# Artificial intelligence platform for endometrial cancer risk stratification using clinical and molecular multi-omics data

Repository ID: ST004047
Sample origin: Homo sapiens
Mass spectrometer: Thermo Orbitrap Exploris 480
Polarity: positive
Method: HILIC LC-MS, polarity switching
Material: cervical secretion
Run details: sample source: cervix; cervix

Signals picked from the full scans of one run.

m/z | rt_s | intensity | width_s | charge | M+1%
483.352 | 40 | 6.7e6 | 3 | - | -
700.557 | 40 | 6.6e6 | 3 | - | -
199.144 | 40 | 6.4e6 | 2 | - | -
275.201 | 40 | 6.2e6 | 6 | - | -
521.309 | 40 | 5.5e6 | 3 | - | -
281.196 | 40 | 5.3e6 | 3 | - | -
483.379 | 40 | 4.8e6 | 3 | - | -
336.238 | 40 | 4.8e6 | 3 | - | -
281.248 | 40 | 4.5e6 | 3 | - | -
172.133 | 40 | 4.3e6 | 4 | - | -
253.253 | 40 | 4.1e6 | 3 | - | -
505.335 | 40 | 4.0e6 | 3 | - | -
216.196 | 40 | 3.7e6 | 3 | - | -
288.290 | 41 | 1.7e8 | 3 | 1 | 19
678.478 | 41 | 6.7e7 | 3 | 1 | 37
572.437 | 41 | 5.7e7 | 3 | 1 | 30
658.510 | 41 | 5.0e7 | 3 | 1 | 36
215.126 | 41 | 3.1e7 | 3 | 1 | 12
672.525 | 41 | 2.1e7 | 3 | 1 | 42
772.614 | 41 | 1.6e7 | 3 | 1 | 48
193.144 | 41 | 1.1e7 | 3 | - | -
336.251 | 41 | 7.5e6 | 5 | 1 | 18
301.216 | 41 | 6.6e6 | 4 | 1 | 22
278.196 | 41 | 5.9e6 | 3 | - | -
310.238 | 41 | 5.7e6 | 4 | 1 | 27
239.149 | 41 | 4.6e6 | 3 | - | -
476.264 | 41 | 4.5e6 | 3 | - | -
418.168 | 41 | 4.5e6 | 3 | - | -
156.138 | 41 | 4.0e6 | 3 | - | -
699.408 | 41 | 4.0e6 | 3 | - | -
661.451 | 41 | 3.5e6 | 2 | - | -
231.100 | 41 | 3.5e6 | 3 | - | -
737.513 | 41 | 3.5e6 | 3 | - | -
328.248 | 41 | 3.2e6 | 4 | - | -
644.494 | 41 | 2.6e7 | 3 | 1 | 29
239.082 | 41 | 1.4e7 | 3 | - | -
316.173 | 41 | 1.2e7 | 3 | - | -
294.191 | 41 | 1.2e7 | 3 | - | -
307.238 | 41 | 1.2e7 | 3 | 1 | 17
102.055 | 41 | 9.8e6 | 3 | - | -
168.102 | 41 | 7.5e6 | 3 | - | -
136.076 | 41 | 7.2e6 | 3 | - | -
744.583 | 41 | 6.3e6 | 2 | - | -
218.139 | 41 | 5.9e6 | 4 | - | -
177.102 | 41 | 4.2e6 | 3 | - | -
429.191 | 41 | 3.4e6 | 3 | - | -
332.316 | 41 | 3.4e6 | 3 | - | -
308.222 | 41 | 3.3e6 | 14 | - | -
544.405 | 42 | 5.7e7 | 3 | 1 | 31
722.505 | 42 | 5.4e7 | 3 | 1 | 42
74.096 | 42 | 2.0e7 | 24 | - | -
278.248 | 42 | 1.7e7 | 5 | 1 | 21
716.552 | 42 | 1.6e7 | 3 | 1 | 40
816.640 | 42 | 1.5e7 | 2 | - | -
630.479 | 42 | 1.1e7 | 3 | - | -
730.567 | 42 | 7.7e6 | 3 | - | -
437.176 | 42 | 5.2e6 | 3 | - | -
527.379 | 42 | 4.1e6 | 3 | 1 | 28
186.113 | 42 | 4.0e6 | 3 | - | -
616.463 | 43 | 4.0e7 | 3 | 1 | 34
702.536 | 43 | 3.7e7 | 3 | 1 | 39
474.285 | 43 | 3.5e7 | 3 | 1 | 29
688.520 | 43 | 2.5e7 | 3 | 1 | 38
342.249 | 43 | 1.4e7 | 3 | - | -
330.264 | 43 | 7.2e6 | 3 | - | -
325.222 | 43 | 5.5e6 | 2 | - | -
283.176 | 43 | 5.1e6 | 3 | - | -
467.384 | 43 | 5.0e6 | 3 | - | -
98.984 | 43 | 4.3e6 | 3 | - | -
588.432 | 43 | 5.2e7 | 3 | 1 | 32
467.349 | 43 | 9.5e6 | 3 | - | -
674.504 | 43 | 8.6e6 | 3 | - | -
774.593 | 43 | 6.8e6 | 3 | 1 | 52
220.154 | 43 | 4.9e6 | 3 | - | -
433.379 | 43 | 4.9e6 | 4 | 1 | 29
766.531 | 44 | 4.3e7 | 3 | 1 | 42
660.488 | 44 | 2.9e7 | 3 | 1 | 35
746.562 | 44 | 2.2e7 | 3 | 1 | 45
411.287 | 44 | 1.5e7 | 3 | - | -
114.091 | 44 | 1.4e7 | 3 | - | -
804.604 | 44 | 9.0e6 | 2 | - | -
718.531 | 44 | 8.9e6 | 2 | - | -
108.056 | 44 | 8.9e6 | 3 | - | -
571.397 | 45 | 6.5e7 | 2 | 1 | 29
344.262 | 45 | 5.0e7 | 2 | - | -
499.339 | 45 | 3.7e7 | 2 | - | -
632.457 | 45 | 3.6e7 | 3 | - | -
810.556 | 45 | 3.3e7 | 3 | - | -
704.513 | 45 | 2.4e7 | 2 | - | -
854.582 | 45 | 2.0e7 | 2 | - | -
386.275 | 45 | 2.0e7 | 2 | - | -
776.573 | 45 | 1.4e7 | 2 | - | -
483.378 | 45 | 8.9e6 | 3 | - | -
603.534 | 45 | 7.5e6 | 3 | 1 | 41
577.519 | 45 | 7.0e6 | 3 | - | -
118.086 | 45 | 6.6e6 | 3 | - | -
599.503 | 45 | 6.0e6 | 4 | - | -
208.170 | 45 | 5.6e6 | 3 | - | -
605.550 | 45 | 5.4e6 | 5 | 1 | 40
601.518 | 45 | 5.0e6 | 3 | 1 | 49
575.503 | 45 | 4.5e6 | 4 | - | -
530.234 | 45 | 1.0e8 | 2 | 1 | 38
615.423 | 45 | 6.8e7 | 3 | 1 | 32
543.365 | 45 | 4.4e7 | 2 | - | -
643.454 | 45 | 2.4e7 | 2 | - | -
474.327 | 45 | 2.3e7 | 4 | - | -
764.531 | 45 | 1.7e7 | 2 | - | -
518.353 | 45 | 1.5e7 | 3 | - | -
557.413 | 45 | 1.0e7 | 3 | - | -
513.387 | 45 | 7.4e6 | 2 | - | -
209.117 | 45 | 5.4e6 | 3 | - | -
705.481 | 45 | 5.0e6 | 5 | - | -
330.337 | 46 | 4.2e7 | 2 | - | -
138.091 | 46 | 3.9e7 | 3 | - | -
86.060 | 46 | 2.6e7 | 3 | - | -
659.481 | 46 | 2.3e7 | 2 | 2 | 77
681.494 | 46 | 2.2e7 | 2 | 2 | 69
637.469 | 46 | 2.0e7 | 3 | - | -
748.537 | 46 | 1.5e7 | 3 | - | -
606.406 | 46 | 1.4e7 | 3 | - | -
316.321 | 46 | 1.3e7 | 3 | - | -
562.380 | 46 | 1.3e7 | 3 | - | -
650.432 | 46 | 9.6e6 | 3 | - | -
689.491 | 46 | 9.1e6 | 3 | 1 | 34
879.574 | 46 | 8.5e6 | 2 | - | -
645.465 | 46 | 8.3e6 | 3 | 1 | 34
694.458 | 46 | 8.0e6 | 3 | - | -
601.438 | 46 | 7.4e6 | 3 | - | -
807.523 | 46 | 6.3e6 | 2 | - | -
100.076 | 46 | 6.2e6 | 7 | - | -
733.516 | 46 | 6.2e6 | 2 | - | -
777.542 | 46 | 4.6e6 | 2 | - | -
760.584 | 47 | 2.2e8 | 3 | 1 | 42
744.590 | 47 | 7.3e7 | 4 | - | -
788.613 | 47 | 4.6e7 | 4 | 1 | 36
246.243 | 47 | 4.5e7 | 2 | 1 | 11
732.553 | 47 | 3.7e7 | 3 | 1 | 38
734.568 | 47 | 3.6e7 | 2 | 1 | 43
288.290 | 47 | 2.9e7 | 3 | - | -
792.594 | 47 | 1.7e7 | 4 | - | -
769.547 | 47 | 1.6e7 | 3 | - | -
720.589 | 47 | 1.2e7 | 2 | 1 | 46
781.556 | 47 | 1.1e7 | 4 | - | -
820.620 | 47 | 1.0e7 | 4 | - | -
750.543 | 47 | 9.7e6 | 3 | - | -
282.279 | 47 | 9.3e6 | 3 | - | -
84.510 | 47 | 8.2e6 | 2 | - | -
857.599 | 47 | 7.7e6 | 3 | - | -
730.537 | 47 | 6.0e6 | 2 | - | -
719.577 | 47 | 5.9e6 | 2 | - | -
833.588 | 47 | 5.6e6 | 2 | - | -
622.279 | 47 | 5.0e6 | 3 | - | -
738.485 | 47 | 4.9e6 | 3 | - | -
775.639 | 47 | 4.5e6 | 2 | - | -
728.558 | 47 | 3.9e6 | 3 | - | -
706.538 | 47 | 3.7e6 | 2 | - | -
703.546 | 47 | 3.4e6 | 2 | - | -
256.264 | 47 | 3.3e6 | 5 | - | -
102.128 | 47 | 1.4e7 | 6 | - | -
627.534 | 47 | 9.8e6 | 3 | 1 | 38
218.212 | 48 | 5.8e6 | 2 | - | -
123.055 | 49 | 1.6e7 | 4 | 1 | 7
382.440 | 50 | 6.4e7 | 9 | 1 | 28
217.105 | 50 | 1.4e7 | 12 | 1 | 9
195.123 | 50 | 1.1e7 | 13 | 1 | 9
747.534 | 51 | 4.4e6 | 5 | 2 | 89
239.149 | 55 | 9.6e6 | 16 | 1 | 12
372.293 | 55 | 7.1e6 | 5 | 1 | 22
769.547 | 55 | 4.1e6 | 5 | 2 | 88
108.056 | 55 | 4.0e6 | 11 | 1 | 7
290.269 | 55 | 1.1e7 | 3 | 1 | 17
344.262 | 55 | 7.2e6 | 4 | 1 | 22
571.397 | 55 | 4.7e6 | 4 | 1 | 24
89.060 | 55 | 3.8e6 | 9 | - | -
615.423 | 56 | 5.3e6 | 4 | 1 | 28
543.365 | 57 | 3.5e6 | 3 | 1 | 24
791.560 | 57 | 3.4e6 | 5 | 2 | 80
283.175 | 58 | 7.6e6 | 20 | 1 | 16
330.337 | 58 | 5.0e6 | 7 | 1 | 22
173.078 | 58 | 4.9e6 | 11 | 1 | 7
659.449 | 58 | 4.4e6 | 4 | 1 | 42
302.306 | 59 | 2.4e7 | 7 | 1 | 21
261.131 | 59 | 4.0e6 | 16 | - | -
274.274 | 60 | 1.2e8 | 7 | 1 | 17
288.290 | 60 | 9.5e6 | 7 | 1 | 25
380.331 | 60 | 4.5e6 | 8 | 1 | 30
282.279 | 61 | 5.7e6 | 4 | 1 | 15
304.323 | 63 | 3.9e6 | 5 | - | -
332.331 | 63 | 3.5e6 | 8 | 1 | 21
246.243 | 64 | 1.9e7 | 11 | 1 | 15
304.288 | 64 | 1.5e7 | 6 | - | -
681.494 | 64 | 3.4e6 | 7 | 2 | 77
304.299 | 67 | 1.2e9 | 10 | 1 | 23
212.237 | 67 | 4.0e7 | 9 | 1 | 14
91.053 | 68 | 5.3e6 | 9 | 1 | 12
91.055 | 68 | 4.8e6 | 10 | 1 | 14
158.081 | 69 | 3.5e6 | 11 | - | -
74.097 | 69 | 1.8e7 | 18 | - | -
111.055 | 72 | 1.3e7 | 15 | - | -
86.060 | 72 | 3.2e6 | 6 | - | -
218.212 | 72 | 3.6e6 | 11 | 1 | 17
344.228 | 73 | 4.5e6 | 24 | 1 | 18
327.201 | 74 | 5.3e6 | 24 | - | -
74.096 | 76 | 1.9e7 | 7 | - | -
111.055 | 76 | 1.3e7 | 5 | - | -
256.300 | 78 | 2.9e7 | 9 | 1 | 18
74.096 | 78 | 1.7e7 | 3 | - | -
290.269 | 78 | 4.6e6 | 15 | 1 | 21
382.441 | 78 | 9.0e7 | 3 | 1 | 29
371.228 | 78 | 3.6e6 | 15 | - | -
388.254 | 80 | 5.7e6 | 28 | 1 | 21
318.279 | 80 | 6.6e6 | 12 | - | -
362.151 | 81 | 3.6e7 | 18 | 1 | 19
298.097 | 84 | 5.9e6 | 15 | - | -
432.280 | 84 | 5.8e6 | 30 | 1 | 22
282.279 | 84 | 4.6e6 | 17 | - | -
74.096 | 85 | 2.0e7 | 11 | - | -
111.055 | 85 | 1.2e7 | 4 | - | -
228.269 | 86 | 8.2e7 | 9 | 1 | 17
766.574 | 86 | 8.0e6 | 12 | 1 | 49
436.168 | 86 | 4.0e6 | 4 | 2 | 69
748.528 | 89 | 4.5e6 | 12 | 1 | 46
380.331 | 89 | 4.5e6 | 4 | 1 | 34
834.600 | 89 | 4.4e6 | 13 | 1 | 58
750.542 | 89 | 3.5e6 | 15 | 1 | 42
752.558 | 89 | 3.3e6 | 18 | 1 | 54
792.591 | 90 | 3.5e6 | 22 | 1 | 55
794.605 | 90 | 1.1e7 | 15 | 1 | 51
111.055 | 92 | 1.0e7 | 15 | - | -
74.096 | 93 | 2.0e7 | 4 | - | -
810.600 | 93 | 1.3e7 | 19 | 1 | 54
808.584 | 94 | 1.0e7 | 20 | 1 | 53
724.527 | 94 | 6.4e6 | 12 | 1 | 49
476.306 | 94 | 5.3e6 | 19 | 1 | 27
258.279 | 94 | 5.1e6 | 11 | - | -
332.331 | 94 | 4.0e6 | 4 | 1 | 24
796.620 | 95 | 4.5e6 | 28 | - | -
806.569 | 96 | 1.4e7 | 13 | 1 | 53
768.590 | 97 | 1.2e7 | 14 | 1 | 48
304.299 | 99 | 1.4e9 | 5 | 1 | 23
212.237 | 99 | 4.2e7 | 5 | 1 | 14
91.053 | 99 | 6.0e6 | 5 | 1 | 10
91.055 | 99 | 5.2e6 | 4 | 1 | 12
338.261 | 99 | 3.2e6 | 3 | - | -
320.295 | 101 | 5.3e6 | 18 | - | -
782.569 | 102 | 3.2e7 | 20 | 1 | 51
520.332 | 102 | 5.1e6 | 17 | - | -
742.574 | 103 | 5.6e6 | 15 | 1 | 49
812.614 | 103 | 5.4e6 | 17 | 1 | 49
458.472 | 103 | 3.3e6 | 13 | 1 | 43
74.096 | 105 | 1.9e7 | 9 | - | -
382.440 | 106 | 1.1e8 | 13 | 1 | 29
772.620 | 106 | 8.6e6 | 16 | - | -
770.605 | 108 | 1.3e7 | 17 | 1 | 47
773.624 | 108 | 3.7e6 | 17 | - | -
786.600 | 111 | 3.4e7 | 17 | - | -
74.096 | 111 | 1.8e7 | 4 | - | -
256.300 | 112 | 2.8e7 | 5 | 1 | 18
111.055 | 113 | 5.4e6 | 18 | - | -
784.584 | 113 | 3.2e7 | 17 | 1 | 48
787.603 | 113 | 1.5e7 | 17 | 1 | 63
230.248 | 115 | 1.3e7 | 13 | 1 | 16
564.359 | 115 | 4.5e6 | 20 | - | -
318.279 | 115 | 5.1e6 | 7 | 1 | 27
380.331 | 117 | 4.7e6 | 13 | - | -
746.605 | 118 | 7.8e6 | 17 | 1 | 46
228.269 | 119 | 7.1e7 | 5 | 1 | 18
74.097 | 119 | 1.7e7 | 6 | - | -
226.180 | 119 | 1.2e7 | 9 | 1 | 16
744.590 | 120 | 1.2e7 | 16 | 1 | 42
760.584 | 123 | 4.4e7 | 17 | 1 | 43
184.073 | 123 | 4.3e6 | 43 | - | -
758.569 | 124 | 6.4e7 | 15 | 1 | 49
780.551 | 124 | 7.0e6 | 16 | 1 | 45
332.331 | 124 | 4.6e6 | 13 | 1 | 24
608.385 | 124 | 3.8e6 | 22 | - | -
756.553 | 124 | 3.5e6 | 15 | - | -
796.525 | 124 | 3.2e6 | 17 | 1 | 41
304.271 | 125 | 3.3e6 | 11 | - | -
171.149 | 126 | 1.4e7 | 11 | - | -
304.329 | 127 | 3.5e6 | 13 | - | -
212.237 | 127 | 5.3e7 | 13 | - | -
304.299 | 129 | 1.7e9 | 14 | 1 | 24
91.053 | 129 | 8.3e6 | 12 | 1 | 10
213.241 | 131 | 8.2e6 | 13 | - | -
732.553 | 131 | 8.2e6 | 14 | - | -
304.323 | 131 | 7.5e6 | 14 | 1 | 32
91.055 | 131 | 6.6e6 | 14 | 1 | 13
74.096 | 134 | 1.4e7 | 6 | - | -
733.557 | 135 | 3.4e6 | 15 | - | -
734.568 | 137 | 8.0e6 | 11 | 1 | 46
256.300 | 140 | 5.1e7 | 11 | 1 | 18
74.097 | 141 | 1.0e7 | 8 | - | -
541.213 | 142 | 3.4e6 | 12 | - | -
318.279 | 142 | 1.2e7 | 12 | 1 | 26
439.191 | 144 | 6.5e6 | 11 | 1 | 39
228.268 | 146 | 1.9e8 | 9 | 1 | 17
74.097 | 148 | 1.2e7 | 6 | - | -
230.248 | 151 | 1.0e7 | 4 | 1 | 18
74.096 | 152 | 1.1e7 | 4 | - | -
184.064 | 152 | 4.3e6 | 11 | 1 | 7
320.295 | 154 | 1.8e7 | 8 | 1 | 23
766.574 | 155 | 8.4e6 | 11 | 1 | 51
834.600 | 157 | 4.8e6 | 9 | 1 | 52
792.590 | 157 | 4.5e6 | 13 | - | -
150.112 | 158 | 1.4e7 | 15 | - | -
794.605 | 158 | 1.3e7 | 11 | 1 | 49
74.097 | 158 | 9.6e6 | 15 | - | -
258.279 | 158 | 8.8e6 | 7 | 1 | 18
226.159 | 158 | 5.5e6 | 6 | 1 | 18
724.527 | 158 | 4.4e6 | 11 | 1 | 45
810.600 | 159 | 2.0e7 | 11 | 1 | 50
806.569 | 159 | 1.7e7 | 9 | 1 | 52
808.583 | 159 | 1.5e7 | 10 | 1 | 50
796.620 | 159 | 7.8e6 | 12 | 1 | 50
200.237 | 159 | 3.6e6 | 5 | 1 | 18
768.590 | 160 | 1.5e7 | 11 | 1 | 47
813.619 | 160 | 3.9e6 | 11 | - | -
439.191 | 161 | 4.5e6 | 6 | 1 | 37
798.636 | 162 | 3.5e6 | 12 | 1 | 44
782.569 | 163 | 4.7e7 | 13 | 1 | 48
812.614 | 163 | 8.1e6 | 13 | - | -
742.574 | 163 | 7.5e6 | 13 | 1 | 51
773.624 | 163 | 7.1e6 | 11 | - | -
786.600 | 165 | 7.4e7 | 10 | 1 | 48
784.584 | 165 | 6.6e7 | 9 | 1 | 48
770.605 | 165 | 2.5e7 | 11 | 1 | 51
113.035 | 165 | 4.5e6 | 8 | - | -
84.510 | 165 | 3.6e6 | 4 | - | -
230.248 | 166 | 3.4e7 | 7 | 1 | 16
136.062 | 166 | 2.2e7 | 16 | - | -
772.621 | 166 | 1.6e7 | 12 | - | -
102.128 | 166 | 1.1e7 | 39 | - | -
774.636 | 166 | 3.5e6 | 11 | 1 | 39
184.073 | 166 | 1.5e7 | 11 | 1 | 6
126.022 | 166 | 7.5e6 | 5 | - | -
154.017 | 166 | 3.3e6 | 5 | - | -
760.584 | 167 | 1.2e8 | 8 | 1 | 44
744.590 | 167 | 3.2e7 | 8 | 1 | 49
197.981 | 167 | 9.5e6 | 4 | - | -
213.955 | 167 | 6.6e6 | 3 | - | -
175.999 | 167 | 4.8e6 | 3 | - | -
84.510 | 167 | 4.0e6 | 5 | - | -
388.946 | 167 | 3.5e6 | 3 | - | -
758.569 | 168 | 1.8e8 | 7 | 1 | 46
746.605 | 168 | 2.0e7 | 8 | 1 | 48
756.553 | 168 | 1.1e7 | 7 | 1 | 48
84.286 | 168 | 7.2e6 | 7 | - | -
84.398 | 168 | 3.5e6 | 7 | - | -
732.553 | 168 | 2.7e7 | 6 | 1 | 42
194.139 | 168 | 9.1e6 | 12 | - | -
718.574 | 168 | 6.0e6 | 7 | 1 | 45
746.568 | 168 | 4.7e6 | 6 | 1 | 42
730.538 | 168 | 4.3e6 | 6 | 1 | 55
210.134 | 169 | 3.0e7 | 9 | 1 | 9
734.569 | 169 | 2.1e7 | 6 | 1 | 46
780.552 | 169 | 1.3e7 | 7 | 1 | 50
720.590 | 169 | 7.8e6 | 7 | 1 | 42
796.525 | 169 | 6.1e6 | 5 | 1 | 54
238.165 | 169 | 5.8e6 | 10 | 1 | 10
744.553 | 169 | 4.1e6 | 7 | 1 | 46
258.279 | 169 | 3.6e6 | 6 | 1 | 14
703.575 | 170 | 1.3e7 | 9 | 1 | 44
798.537 | 170 | 3.8e6 | 5 | 1 | 46
114.066 | 173 | 3.3e7 | 2 | - | -
137.045 | 174 | 1.8e8 | 9 | 1 | 6
282.191 | 174 | 3.3e6 | 12 | 1 | 14
159.028 | 177 | 8.3e6 | 10 | 1 | 8
115.070 | 178 | 1.7e7 | 9 | 1 | 1
115.063 | 178 | 4.4e6 | 9 | - | -
114.066 | 179 | 3.3e8 | 9 | 1 | 0
136.048 | 179 | 1.2e7 | 9 | - | -
268.104 | 180 | 1.4e8 | 11 | 1 | 11
136.062 | 180 | 3.1e7 | 11 | 1 | 6
130.159 | 180 | 1.7e7 | 7 | 1 | 10
74.096 | 180 | 7.3e6 | 3 | - | -
202.217 | 180 | 5.3e6 | 8 | 1 | 13
74.097 | 183 | 7.2e6 | 6 | - | -
331.205 | 183 | 3.2e6 | 6 | 1 | 19
74.097 | 188 | 6.5e6 | 7 | - | -
400.342 | 192 | 4.4e6 | 4 | 1 | 22
74.097 | 196 | 5.8e6 | 17 | - | -
428.374 | 197 | 5.8e6 | 5 | 1 | 27
166.072 | 198 | 4.3e6 | 9 | 1 | 8
426.358 | 198 | 3.3e6 | 5 | 1 | 30
703.575 | 200 | 2.2e7 | 3 | 1 | 45
725.557 | 200 | 7.7e6 | 3 | 1 | 39
701.559 | 200 | 3.6e6 | 4 | 1 | 42
400.342 | 202 | 8.3e6 | 5 | 1 | 26
884.607 | 202 | 4.1e6 | 5 | 1 | 44
813.684 | 203 | 5.3e6 | 7 | 1 | 56
811.669 | 203 | 3.6e6 | 5 | 1 | 55
210.080 | 204 | 2.0e7 | 7 | 1 | 7
627.535 | 204 | 1.2e7 | 5 | 1 | 46
232.062 | 204 | 5.1e6 | 7 | 1 | 7
909.546 | 204 | 3.4e6 | 5 | 1 | 59
701.559 | 208 | 7.0e6 | 5 | 1 | 41
466.329 | 208 | 3.7e6 | 4 | 1 | 30
703.575 | 208 | 3.7e7 | 5 | 1 | 43
725.557 | 208 | 1.2e7 | 5 | 1 | 44
